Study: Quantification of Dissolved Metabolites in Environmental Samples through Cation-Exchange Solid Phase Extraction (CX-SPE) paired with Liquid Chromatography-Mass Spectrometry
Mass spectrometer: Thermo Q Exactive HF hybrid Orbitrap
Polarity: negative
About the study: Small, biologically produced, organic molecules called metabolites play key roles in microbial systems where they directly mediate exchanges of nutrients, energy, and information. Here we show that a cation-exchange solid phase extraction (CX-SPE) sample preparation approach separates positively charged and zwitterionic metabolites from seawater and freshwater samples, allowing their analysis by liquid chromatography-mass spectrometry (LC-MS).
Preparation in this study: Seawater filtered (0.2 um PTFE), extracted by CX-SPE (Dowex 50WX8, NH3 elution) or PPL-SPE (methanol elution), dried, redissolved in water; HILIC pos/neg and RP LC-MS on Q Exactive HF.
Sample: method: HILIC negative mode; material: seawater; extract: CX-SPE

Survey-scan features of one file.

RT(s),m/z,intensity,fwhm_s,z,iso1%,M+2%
1272,134.071,1.5e5,84,-,-,-
1272,141.066,1.0e5,36,-,-,-
1272,115.050,7.6e4,69,-,-,-
1272,123.030,7.2e4,53,-,-,-
1272,137.071,5.0e4,70,-,-,-
1272,116.933,5.0e4,30,-,-,-
1272,119.043,4.3e4,45,-,-,-
1273,151.051,1.3e5,61,-,-,-
1273,93.028,5.1e4,61,-,-,-
1274,90.970,2.1e5,224,-,-,-
1274,94.040,7.6e4,71,-,-,-
1275,92.032,9.1e4,62,-,-,-
1275,88.003,7.6e4,73,-,-,-
1275,182.047,4.5e4,52,-,-,-
1276,96.976,3.3e5,45,-,-,-
1276,125.071,5.5e4,111,-,-,-
1276,139.062,5.1e4,23,-,-,-
1276,347.886,5.1e4,28,-,-,-
1276,217.084,4.3e4,17,-,-,-
1276,328.880,4.1e4,30,-,-,-
1277,350.870,5.8e4,27,-,-,-
1277,118.951,4.1e4,36,-,-,-
1278,113.035,2.2e5,85,-,-,-
1278,112.985,1.1e5,312,-,-,-
1280,61.002,2.3e5,6,-,-,-
1280,212.019,5.9e4,14,-,-,-
1282,115.075,1.6e5,808,-,-,-
1282,227.058,1.0e5,11,-,-,-
1282,146.965,7.4e4,108,-,-,-
1282,61.998,7.2e4,11,-,-,-
1282,143.071,5.1e4,67,-,-,-
1282,148.070,4.2e4,13,-,-,-
1283,141.000,1.2e5,19,-,-,-
1283,162.078,8.9e4,10,-,-,-
1283,114.935,8.3e4,5,-,-,-
1283,126.019,5.6e4,25,-,-,-
1283,135.038,5.4e4,57,-,-,-
1283,118.008,4.1e4,43,-,-,-
1284,61.996,2.8e5,6,-,-,-
1284,127.050,1.8e5,37,-,-,-
1284,95.060,6.9e4,14,-,-,-
1284,96.044,6.2e4,10,-,-,-
1284,122.054,5.3e4,56,-,-,-
1284,194.057,5.1e4,61,-,-,-
1284,325.185,5.0e4,14,-,-,-
1284,190.955,4.4e4,21,-,-,-
1285,87.008,1.2e5,104,-,-,-
1285,84.027,9.7e4,73,-,-,-
1285,115.014,8.7e4,6,-,-,-
1285,102.055,7.7e4,27,-,-,-
1285,84.044,5.5e4,66,-,-,-
1285,102.019,4.2e4,36,-,-,-
1285,311.169,4.2e4,9,-,-,-
1285,154.025,4.1e4,42,-,-,-
1286,99.055,8.5e4,73,-,-,-
1287,61.027,5.2e4,10,-,-,-
1287,111.008,4.4e4,99,-,-,-
1288,94.992,2.5e5,104,-,-,-
1288,212.133,5.8e4,20,-,-,-
1289,334.897,2.9e5,181,-,-,-
1289,214.081,1.9e5,7,-,-,-
1289,330.871,1.1e5,91,-,-,-
1289,194.940,5.8e4,8,-,-,-
1289,157.011,5.1e4,6,-,-,-
1289,78.958,5.0e4,42,-,-,-
1289,286.891,4.8e4,107,-,-,-
1290,61.002,2.1e5,5,-,-,-
1290,110.043,1.9e5,73,-,-,-
1290,71.013,8.3e4,73,-,-,-
1290,246.100,6.0e4,10,-,-,-
1290,206.068,5.6e4,58,-,-,-
1291,188.046,4.2e4,10,-,-,-
1294,78.991,1.0e5,4,-,-,-
